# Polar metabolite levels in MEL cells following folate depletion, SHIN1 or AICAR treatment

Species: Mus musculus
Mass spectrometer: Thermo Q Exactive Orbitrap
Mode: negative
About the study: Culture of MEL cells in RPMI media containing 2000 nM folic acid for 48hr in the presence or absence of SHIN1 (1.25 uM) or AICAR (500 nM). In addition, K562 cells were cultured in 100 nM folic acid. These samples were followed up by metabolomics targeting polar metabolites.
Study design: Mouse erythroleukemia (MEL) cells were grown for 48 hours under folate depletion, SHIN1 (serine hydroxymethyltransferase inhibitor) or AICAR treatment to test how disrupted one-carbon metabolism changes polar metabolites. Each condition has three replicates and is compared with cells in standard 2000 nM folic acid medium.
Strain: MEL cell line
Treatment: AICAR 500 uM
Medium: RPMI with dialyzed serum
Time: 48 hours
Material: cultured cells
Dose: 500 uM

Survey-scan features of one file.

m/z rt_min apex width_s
274.074 5.40 1.1e5 12
375.038 5.43 1.3e5 12
251.003 5.43 1.1e5 13
270.025 5.43 1.0e5 33
289.037 5.45 1.1e6 13
171.077 5.45 8.0e5 14
347.043 5.45 5.8e5 12
393.048 5.45 2.6e5 13
288.041 5.45 2.6e5 13
245.078 5.45 2.3e5 17
303.053 5.45 2.0e5 10
373.089 5.45 1.6e5 82
319.048 5.47 1.1e6 10
145.052 5.47 1.0e6 13
98.025 5.47 1.0e6 60
121.052 5.47 9.9e5 13
172.958 5.47 9.3e5 6
163.062 5.47 9.3e5 13
122.036 5.47 9.0e5 12
148.051 5.47 8.7e5 32
136.051 5.47 7.7e5 14
166.054 5.47 7.3e5 66
291.053 5.47 7.3e5 13
134.036 5.47 6.7e5 30
100.985 5.47 6.6e5 72
171.067 5.47 6.5e5 32
110.024 5.47 6.5e5 62
246.067 5.47 6.3e5 7
131.036 5.47 6.2e5 12
108.020 5.47 6.1e5 6
133.052 5.47 5.6e5 30
157.052 5.47 5.4e5 32
125.035 5.47 5.3e5 32
175.062 5.47 5.3e5 13
275.058 5.47 5.1e5 9
217.052 5.47 4.6e5 6
159.067 5.47 4.4e5 30
99.020 5.47 4.1e5 68
179.057 5.47 4.1e5 10
150.067 5.47 4.0e5 33
237.124 5.47 3.9e5 64
162.067 5.47 3.8e5 32
232.924 5.47 3.8e5 6
97.041 5.47 3.8e5 51
170.046 5.47 3.7e5 6
189.078 5.47 3.6e5 13
81.046 5.47 3.5e5 25
200.056 5.47 3.4e5 22
107.025 5.47 3.2e5 12
202.073 5.47 3.1e5 32
220.046 5.47 3.1e5 62
161.047 5.47 3.0e5 13
187.062 5.47 3.0e5 29
166.062 5.47 2.9e5 10
135.067 5.47 2.9e5 30
152.046 5.47 2.8e5 6
305.032 5.47 2.7e5 16
119.025 5.47 2.6e5 12
231.031 5.47 2.5e5 9
318.052 5.47 2.5e5 13
160.062 5.47 2.5e5 6
150.031 5.47 2.5e5 6
120.020 5.47 2.4e5 12
160.051 5.47 2.4e5 30
116.035 5.47 2.4e5 86
96.009 5.47 2.4e5 6
318.063 5.47 2.3e5 12
193.072 5.47 2.3e5 30
188.020 5.47 2.2e5 29
164.046 5.47 2.2e5 19
182.057 5.47 2.2e5 13
331.078 5.47 2.1e5 16
127.003 5.47 2.1e5 71
214.073 5.47 2.1e5 29
385.117 5.47 2.1e5 12
178.062 5.47 2.1e5 10
100.004 5.47 2.1e5 13
205.073 5.47 2.0e5 7
135.056 5.47 2.0e5 30
190.073 5.47 1.9e5 14
88.040 5.47 1.8e5 70
138.031 5.47 1.8e5 10
201.078 5.47 1.8e5 32
182.046 5.47 1.8e5 16
140.046 5.47 1.8e5 10
200.094 5.47 1.8e5 32
210.078 5.47 1.8e5 29
126.031 5.47 1.8e5 6
152.035 5.47 1.7e5 25
154.062 5.47 1.7e5 6
307.048 5.47 1.7e5 26
290.057 5.47 1.6e5 13
141.030 5.47 1.6e5 43
191.057 5.47 1.6e5 10
84.045 5.47 1.6e5 65
93.009 5.47 1.5e5 12
151.062 5.47 1.5e5 20
228.089 5.47 1.5e5 29
188.057 5.47 1.4e5 30
115.051 5.47 1.4e5 38
164.083 5.47 1.3e5 10
94.030 5.47 1.3e5 29
173.026 5.47 1.3e5 10
232.084 5.47 1.3e5 9
187.072 5.47 1.3e5 14
154.947 5.47 1.3e5 20
248.077 5.47 1.3e5 6
346.046 5.47 1.2e5 9
176.083 5.47 1.2e5 23
255.100 5.47 1.2e5 27
212.056 5.47 1.2e5 32
162.031 5.47 1.2e5 13
176.046 5.47 1.2e5 32
310.902 5.47 1.2e5 20
180.078 5.47 1.2e5 30
204.089 5.47 1.1e5 35
220.083 5.47 1.1e5 25
245.047 5.47 1.1e5 10
169.098 5.47 1.1e5 35
180.041 5.47 1.1e5 14
413.112 5.47 1.1e5 9
194.057 5.47 1.1e5 13
203.057 5.47 1.1e5 26
479.126 5.47 1.1e5 17
292.891 5.47 1.1e5 13
207.052 5.47 1.0e5 10
208.072 5.47 1.0e5 19
213.040 5.47 1.0e5 32
230.104 5.47 9.9e4 33
142.041 5.47 9.9e4 33
218.068 5.47 9.8e4 20
217.073 5.47 9.7e4 20
275.040 5.47 9.6e4 71
158.082 5.47 9.6e4 14
154.051 5.47 9.6e4 61
345.064 5.47 9.4e4 10
172.051 5.47 9.3e4 26
173.957 5.47 9.2e4 16
272.041 5.47 9.2e4 48
158.036 5.47 9.1e4 10
363.056 5.47 9.1e4 45
192.089 5.47 9.0e4 29
223.073 5.47 8.8e4 27
243.062 5.47 8.8e4 16
243.099 5.47 8.6e4 43
233.067 5.47 8.6e4 26
215.056 5.47 8.6e4 48
226.073 5.47 8.5e4 35
207.088 5.47 8.5e4 29
219.088 5.47 8.3e4 29
90.010 5.50 3.8e5 9
225.051 5.50 1.9e5 13
136.101 5.52 2.5e5 17
130.082 5.52 8.3e4 20
116.025 5.57 2.9e5 13
279.071 5.67 8.1e5 19
515.185 5.67 7.3e5 10
320.084 5.67 4.0e5 17
449.116 5.67 3.7e5 12
258.086 5.67 3.5e5 14
523.170 5.67 2.9e5 12
477.111 5.67 2.3e5 17
503.107 5.67 2.1e5 12
391.110 5.67 1.8e5 19
495.121 5.67 1.7e5 16
317.110 5.67 1.4e5 16
458.118 5.67 1.1e5 14
293.065 5.67 1.1e5 14
323.061 5.67 1.0e5 22
399.096 5.67 9.9e4 23
537.167 5.67 8.9e4 9
421.121 5.69 4.7e5 13
429.107 5.69 4.5e5 12
293.051 5.69 4.2e5 53
457.101 5.69 4.1e5 13
104.035 5.69 1.8e5 16
198.040 5.69 1.7e5 74
232.046 5.69 1.7e5 22
343.052 5.69 1.3e5 22
456.105 5.69 1.1e5 16
158.993 5.74 8.3e4 59
428.111 5.74 8.3e4 20
206.067 5.81 2.3e5 35
256.046 5.91 5.0e5 55
373.041 5.91 3.3e5 30
270.061 5.91 1.4e5 23
112.988 5.93 3.9e5 10
171.041 5.93 1.2e5 27
91.030 5.96 2.9e5 20
131.036 5.96 2.8e5 29
219.014 6.05 8.0e5 52
88.004 6.05 6.1e5 72
237.025 6.05 5.7e5 52
118.998 6.05 2.9e5 66
159.030 6.05 1.5e5 29
194.991 6.05 1.3e5 39
390.036 6.13 2.8e5 26
368.047 6.13 2.0e5 33
261.061 6.13 1.8e5 40
372.971 6.13 1.4e5 48
392.036 6.13 1.3e5 22
413.057 6.13 1.3e5 10
436.041 6.13 9.7e4 23
423.058 6.13 8.4e4 22
390.048 6.15 1.4e5 35
383.046 6.20 1.0e6 30
289.037 6.20 6.7e5 27
349.058 6.20 4.7e5 14
409.043 6.20 4.4e5 27
437.037 6.20 4.0e5 24
429.052 6.20 4.0e5 29
377.053 6.20 2.7e5 14
141.019 6.20 2.5e5 20
412.045 6.20 1.7e5 33
348.062 6.20 1.4e5 14
275.057 6.20 1.1e5 14
366.039 6.20 1.1e5 30
144.002 6.20 1.0e5 29
381.048 6.22 1.6e5 32
288.041 6.22 1.6e5 26
408.046 6.22 1.2e5 22
217.016 6.22 1.0e5 35
369.007 6.22 1.0e5 26
419.027 6.22 9.7e4 29
131.036 6.24 1.4e5 6
85.029 6.27 9.3e5 35
226.996 6.27 7.5e5 30
102.019 6.27 6.8e5 33
365.036 6.27 5.9e5 32
189.004 6.27 3.7e5 33
165.040 6.27 3.6e5 32
364.052 6.27 3.2e5 27
321.063 6.27 2.9e5 20
144.006 6.27 1.8e5 87
384.050 6.27 1.7e5 23
381.031 6.27 1.6e5 22
401.057 6.27 1.5e5 32
124.988 6.27 1.1e5 24
380.047 6.27 1.1e5 55
373.022 6.27 1.0e5 22
281.014 6.27 1.0e5 33
118.014 6.27 9.2e4 36
394.052 6.27 9.0e4 33
321.046 6.27 8.6e4 26
255.012 6.29 9.1e4 29
203.082 6.34 6.4e5 19
111.020 6.34 6.1e5 22
131.036 6.34 2.7e5 4
206.030 6.34 1.0e5 131
149.047 6.34 8.8e4 23
201.088 6.39 5.7e5 16
229.083 6.39 3.5e5 23
124.004 6.39 2.9e5 43
374.036 6.39 1.9e5 32
209.066 6.39 1.0e5 75
335.042 6.41 1.0e6 27
156.030 6.41 8.3e5 55
187.042 6.41 7.6e5 38
236.004 6.41 5.7e5 25
154.057 6.41 4.2e5 19
362.041 6.41 3.6e5 30
325.041 6.41 3.3e5 45
148.043 6.41 3.3e5 19
185.020 6.41 3.1e5 53
260.046 6.41 2.5e5 42
231.014 6.41 2.5e5 40
186.045 6.41 2.2e5 19
130.014 6.41 2.1e5 78
346.041 6.41 2.1e5 14
364.041 6.41 1.8e5 27
351.037 6.41 1.5e5 29
353.036 6.41 1.3e5 33
243.014 6.41 1.3e5 28
373.062 6.41 8.8e4 27
209.030 6.44 2.6e5 43
308.025 6.44 9.2e4 32
343.052 6.63 1.3e5 45
157.062 6.63 1.2e5 19
266.998 6.63 1.2e5 25
212.067 6.63 9.6e4 13
142.998 6.65 7.9e5 39
222.098 6.65 3.8e5 13
334.046 6.65 2.3e5 49
300.036 6.82 4.4e5 46
362.053 6.82 2.8e5 19
146.017 6.82 2.4e5 75
309.046 6.82 2.3e5 44
270.101 6.82 1.5e5 69
253.031 6.82 9.1e4 49
228.051 6.82 8.8e4 40
199.036 6.82 8.3e4 48
131.036 6.85 1.1e5 16
334.058 6.92 2.9e5 19
132.982 6.92 1.3e5 44
333.062 6.92 8.4e4 21
94.980 6.97 4.7e5 16
347.036 7.02 7.8e5 43
208.010 7.02 1.4e5 31
319.030 7.02 1.2e5 40
306.063 7.06 5.5e5 14
116.071 7.06 3.8e5 8
305.067 7.06 1.5e5 14
134.046 7.10 4.3e5 17
141.017 7.17 5.0e5 30
99.006 7.17 3.4e5 40
217.003 7.17 2.4e5 14
174.992 7.17 1.9e5 30
307.067 7.21 7.3e5 16
231.051 7.21 5.5e5 16
162.040 7.21 8.9e4 7
173.026 7.29 9.8e5 7
397.039 7.29 8.6e5 9
287.021 7.29 8.5e5 7
250.056 7.29 7.2e5 11
350.109 7.29 7.2e5 9
187.013 7.29 6.3e5 9
260.041 7.29 6.0e5 14
124.988 7.29 5.9e5 14
125.996 7.29 5.8e5 9
247.026 7.29 5.6e5 7
335.062 7.29 5.1e5 11
311.026 7.29 4.4e5 9
227.000 7.29 4.0e5 9
202.035 7.29 3.8e5 9
187.010 7.29 3.6e5 9
300.072 7.29 3.4e5 14
379.051 7.29 3.1e5 14
361.041 7.29 2.8e5 11
286.056 7.29 2.4e5 11
199.024 7.29 2.4e5 9
264.072 7.29 2.4e5 14
232.046 7.29 2.3e5 9
112.017 7.29 1.7e5 11
295.066 7.29 1.7e5 11
231.062 7.29 1.4e5 9
288.072 7.29 1.2e5 7
207.051 7.33 1.1e6 11
148.985 7.33 1.0e6 11
185.009 7.33 9.7e5 9
174.017 7.33 9.7e5 9
351.057 7.33 9.6e5 11
76.012 7.33 9.5e5 9
132.030 7.33 9.2e5 9
113.035 7.33 9.1e5 9
189.004 7.33 8.7e5 11
307.047 7.33 8.6e5 9
231.014 7.33 7.5e5 14
83.014 7.33 7.4e5 11
349.041 7.33 6.6e5 11
200.020 7.33 5.9e5 11
172.025 7.33 5.5e5 25
293.051 7.33 5.3e5 11
263.040 7.33 4.9e5 14
146.009 7.33 4.7e5 9
218.030 7.33 4.4e5 16
139.999 7.33 4.2e5 23
101.005 7.33 3.9e5 9
171.041 7.33 3.8e5 9
193.035 7.33 3.7e5 11
146.046 7.33 3.6e5 14
274.056 7.33 3.3e5 9
119.035 7.33 3.2e5 49
344.062 7.33 3.0e5 9
322.041 7.33 2.9e5 9
291.035 7.33 2.7e5 14
345.057 7.33 2.4e5 9
112.051 7.33 2.2e5 9
290.051 7.33 2.2e5 11
139.015 7.33 2.1e5 11
259.130 7.33 2.0e5 9
271.007 7.33 2.0e5 11
156.030 7.33 2.0e5 25
180.975 7.33 1.8e5 9
251.040 7.33 1.2e5 9
176.020 7.36 9.6e5 21
283.057 7.36 8.7e5 16
117.019 7.36 8.3e5 18
275.040 7.36 8.1e5 11
219.014 7.36 4.2e5 14
245.030 7.36 3.7e5 14
173.056 7.36 3.7e5 11
323.061 7.36 3.2e5 9
188.020 7.36 2.2e5 16
301.031 7.36 2.2e5 9
274.025 7.36 2.0e5 7
309.046 7.36 1.1e5 14
87.009 7.40 1.0e6 55
367.051 7.40 9.6e5 9
275.021 7.40 9.5e5 11
128.983 7.40 8.4e5 16
387.037 7.40 8.2e5 9
112.988 7.40 5.6e5 9
303.035 7.40 5.2e5 9
221.066 7.40 4.8e5 14
71.014 7.40 4.5e5 16
160.025 7.40 4.3e5 18
116.983 7.40 4.1e5 9
388.052 7.40 3.8e5 16
83.025 7.40 3.1e5 21
302.051 7.40 2.8e5 21
